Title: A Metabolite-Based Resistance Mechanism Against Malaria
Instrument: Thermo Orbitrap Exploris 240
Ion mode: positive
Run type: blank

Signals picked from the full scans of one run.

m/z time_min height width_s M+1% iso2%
179.092 18.18 3.8e4 7 - -
280.096 18.18 1.1e4 47 - -
300.253 18.23 1.1e4 42 - -
124.058 18.23 1.0e4 88 - -
124.087 18.26 1.0e5 5 - -
81.045 18.26 4.2e4 4 - -
103.086 18.26 3.4e4 6 - -
312.229 18.26 9.1e3 44 - -
131.081 18.28 6.6e4 6 - -
110.071 18.28 5.0e4 7 - -
162.907 18.28 1.5e4 112 - -
156.076 18.28 1.5e4 7 - -
86.084 18.28 1.3e4 8 - -
180.101 18.28 9.2e3 42 - -
74.095 18.29 4.8e4 26 - -
312.253 18.32 9.3e3 19 - -
126.102 18.34 5.1e4 7 - -
86.079 18.34 3.3e4 8 - -
119.081 18.34 1.1e4 7 - -
248.143 18.34 9.3e3 16 - -
686.199 18.38 1.0e4 74 - -
72.068 18.43 2.1e4 4 - -
71.060 18.43 1.8e4 14 - -
197.103 18.43 1.1e4 7 - -
541.449 18.45 1.0e4 37 - -
107.967 18.45 9.2e3 21 - -
432.295 18.45 9.2e3 26 - -
332.317 18.46 1.5e4 62 - -
358.258 18.46 1.1e4 6 - -
498.399 18.46 1.1e4 8 - -
328.248 18.46 1.0e4 19 - -
440.357 18.46 1.0e4 49 - -
288.216 18.46 9.8e3 8 - -
418.243 18.48 9.9e3 44 - -
422.347 18.51 1.1e4 8 - -
344.206 18.55 9.8e3 54 - -
121.087 18.57 9.3e3 24 - -
326.217 18.57 9.1e3 9 - -
72.044 18.58 1.1e4 59 - -
502.849 18.58 9.5e3 15 - -
128.118 18.60 9.7e4 3 - -
124.087 18.60 8.6e4 5 - -
131.081 18.60 7.2e4 5 - -
110.071 18.60 5.2e4 8 - -
126.102 18.60 4.5e4 4 - -
81.044 18.60 4.3e4 4 - -
103.086 18.60 3.5e4 5 - -
332.341 18.60 1.5e4 57 - -
109.076 18.60 1.4e4 43 - -
288.216 18.60 1.3e4 23 - -
322.222 18.60 9.4e3 24 - -
332.343 18.62 1.5e4 80 - -
396.331 18.62 1.0e4 39 - -
340.232 18.62 1.0e4 37 - -
144.102 18.62 9.4e3 37 - -
255.206 18.63 1.1e4 38 - -
399.250 18.63 1.1e4 57 - -
422.347 18.66 1.1e4 28 - -
332.318 18.68 1.6e4 27 - -
360.274 18.68 1.1e4 67 - -
452.357 18.68 1.1e4 71 - -
348.201 18.68 1.0e4 40 - -
500.378 18.68 9.7e3 37 - -
312.229 18.68 9.4e3 17 - -
133.086 18.68 9.4e3 23 - -
372.274 18.69 1.2e4 106 - -
546.373 18.69 1.1e4 16 - -
194.117 18.71 1.0e5 6 - -
183.078 18.71 9.8e3 22 - -
310.230 18.71 9.3e3 33 - -
152.070 18.72 1.1e4 15 - -
274.164 18.72 9.5e3 6 - -
480.334 18.74 1.5e4 27 - -
480.352 18.74 1.1e4 31 - -
454.373 18.74 1.0e4 54 - -
131.081 18.75 1.0e5 7 - -
126.102 18.75 6.1e4 4 - -
86.079 18.75 5.4e4 9 - -
103.086 18.75 5.0e4 7 - -
81.044 18.75 4.4e4 9 - -
112.087 18.75 2.9e4 8 - -
86.084 18.75 2.2e4 11 - -
71.060 18.75 1.1e4 6 - -
298.222 18.75 1.0e4 22 - -
300.180 18.77 9.9e3 19 - -
74.099 18.80 1.5e4 11 - -
288.084 18.80 1.2e4 104 - -
268.227 18.80 1.1e4 24 - -
179.063 18.80 1.0e4 28 - -
617.178 18.80 9.9e3 42 - -
194.117 18.82 1.0e5 7 - -
198.185 18.83 1.1e4 16 - -
388.232 18.83 1.1e4 51 - -
163.133 18.86 1.1e4 44 - -
277.104 18.86 9.8e3 16 - -
101.059 18.86 9.5e3 17 - -
297.289 18.86 9.2e3 38 - -
225.196 18.88 9.2e3 16 - -
328.248 18.88 9.1e3 18 - -
77.042 18.89 1.1e4 28 - -
112.050 18.89 1.0e4 14 - -
294.191 18.91 1.1e4 20 - -
228.007 18.91 1.1e4 76 - -
433.283 18.91 1.0e4 17 - -
144.102 18.91 1.0e4 24 - -
332.318 18.92 1.9e4 30 - -
256.227 18.92 1.2e4 64 - -
546.373 18.92 1.1e4 45 - -
81.044 18.94 7.4e4 4 - -
103.086 18.94 5.8e4 4 - -
126.102 18.94 5.5e4 6 - -
86.079 18.94 5.1e4 10 - -
112.087 18.94 2.6e4 7 - -
156.076 18.94 1.9e4 9 - -
101.107 18.94 1.2e4 25 - -
398.274 18.94 1.0e4 11 - -
310.230 18.96 9.9e3 12 - -
219.174 18.99 1.1e4 31 - -
358.222 18.99 9.5e3 43 - -
406.243 18.99 9.2e3 55 - -
389.257 19.00 1.2e4 36 - -
228.159 19.02 9.3e3 7 - -
110.071 19.03 8.0e4 10 - -
231.083 19.03 1.0e4 9 - -
179.092 19.05 2.2e4 5 - -
215.983 19.05 9.5e3 25 - -
281.195 19.06 1.1e4 29 - -
294.191 19.06 9.9e3 23 - -
326.217 19.08 1.2e4 25 - -
348.201 19.08 1.1e4 30 - -
314.196 19.08 1.1e4 28 - -
412.290 19.08 1.0e4 51 - -
402.233 19.08 1.0e4 6 - -
142.991 19.08 9.9e3 20 - -
617.178 19.08 9.8e3 9 - -
270.191 19.08 9.2e3 82 - -
374.289 19.09 1.1e4 82 - -
242.175 19.09 9.3e3 25 - -
126.055 19.11 1.0e4 31 - -
356.264 19.11 1.0e4 9 - -
300.216 19.12 1.1e4 100 - -
394.343 19.12 1.0e4 41 - -
342.300 19.12 9.8e3 90 - -
186.148 19.14 1.0e4 36 - -
286.201 19.16 9.5e3 20 - -
169.133 19.17 1.1e4 41 - -
438.342 19.19 9.6e3 44 - -
253.164 19.19 9.2e3 48 - -
217.104 19.20 1.2e4 44 - -
440.357 19.20 1.1e4 55 - -
137.046 19.20 1.1e4 16 - -
502.849 19.20 9.7e3 8 - -
346.258 19.22 1.0e4 77 - -
124.087 19.23 8.8e4 3 - -
131.081 19.23 7.4e4 5 - -
81.044 19.23 5.1e4 5 - -
210.110 19.23 1.2e4 47 - -
186.112 19.23 9.6e3 40 - -
329.005 19.25 1.0e4 48 - -
332.318 19.26 1.8e4 20 - -
141.983 19.26 1.0e4 23 - -
358.206 19.28 1.1e4 52 - -
351.329 19.28 1.0e4 42 - -
252.188 19.30 1.2e4 42 - -
376.269 19.30 1.1e4 106 - -
498.399 19.30 1.0e4 57 - -
143.154 19.31 1.2e4 21 - -
378.248 19.31 1.1e4 59 - -
187.225 19.31 1.1e4 70 - -
406.243 19.31 9.4e3 7 - -
688.519 19.31 9.3e3 26 - -
298.222 19.31 9.2e3 10 - -
832.238 19.33 1.1e4 32 - -
209.201 19.33 1.0e4 61 - -
152.070 19.33 9.8e3 15 - -
181.170 19.37 1.1e4 36 - -
433.283 19.37 1.0e4 36 - -
434.274 19.37 9.9e3 19 - -
125.986 19.37 9.4e3 14 - -
112.087 19.40 2.6e4 12 - -
652.410 19.40 1.1e4 7 - -
617.179 19.40 1.0e4 31 - -
270.191 19.40 9.8e3 13 - -
350.253 19.40 9.6e3 17 - -
197.103 19.40 9.2e3 6 - -
179.092 19.42 1.5e4 6 - -
332.317 19.43 1.7e4 36 - -
302.232 19.43 1.2e4 139 - -
418.279 19.43 9.9e3 11 - -
480.425 19.45 1.1e4 98 - -
228.159 19.45 9.2e3 15 - -
374.217 19.45 9.1e3 6 - -
110.071 19.46 8.7e4 9 - -
126.102 19.46 6.4e4 10 - -
86.079 19.46 5.3e4 15 - -
103.086 19.46 4.5e4 11 - -
153.113 19.46 2.8e4 9 - -
156.076 19.46 2.4e4 20 - -
119.081 19.46 1.1e4 14 - -
117.102 19.46 1.1e4 47 - -
200.164 19.50 1.2e4 36 - -
398.274 19.50 9.9e3 22 - -
215.983 19.51 1.1e4 26 - -
178.035 19.51 1.0e4 37 - -
102.055 19.53 1.1e4 11 - -
288.216 19.53 1.1e4 31 - -
300.216 19.53 1.1e4 18 - -
310.230 19.53 9.8e3 31 - -
312.253 19.54 1.1e4 56 - -
142.122 19.54 1.0e4 21 - -
356.264 19.54 9.8e3 7 - -
219.174 19.54 9.7e3 7 - -
294.191 19.54 9.4e3 15 - -
179.092 19.56 1.6e4 7 - -
332.320 19.56 1.6e4 23 - -
368.227 19.57 1.2e4 20 - -
402.248 19.57 1.1e4 9 - -
81.045 19.59 6.8e4 6 - -
113.071 19.59 4.1e4 18 - -
68.049 19.59 1.8e4 13 - -
163.098 19.59 1.7e4 14 - -
99.074 19.59 1.3e4 16 - -
71.060 19.59 1.1e4 16 - -
406.243 19.59 1.0e4 24 - -
173.107 19.60 1.1e4 60 - -
126.055 19.62 9.7e3 12 - -
213.159 19.62 9.4e3 7 - -
163.133 19.63 9.5e3 8 - -
270.242 19.63 9.1e3 8 - -
326.217 19.65 9.2e3 23 - -
265.164 19.65 9.2e3 33 - -
394.316 19.67 1.2e4 10 - -
152.070 19.67 1.1e4 7 - -
81.045 19.70 4.3e4 6 - -
385.298 19.70 1.2e4 109 - -
124.087 19.73 9.2e4 6 - -
353.236 19.73 9.3e3 12 - -
286.201 19.76 1.0e4 25 - -
418.279 19.77 1.1e4 19 - -
144.102 19.77 9.2e3 12 - -
124.058 19.79 1.1e4 16 - -
184.133 19.79 9.8e3 8 - -
330.191 19.79 9.2e3 8 - -
287.146 19.82 9.3e3 10 - -
285.908 19.82 9.2e3 6 - -
74.097 19.85 1.0e5 4 - -
87.091 19.85 8.2e4 13 - -
296.170 19.85 9.3e3 7 - -
833.239 19.88 9.9e3 12 - -
102.055 19.88 9.1e3 6 - -
128.118 19.94 7.8e4 5 - -
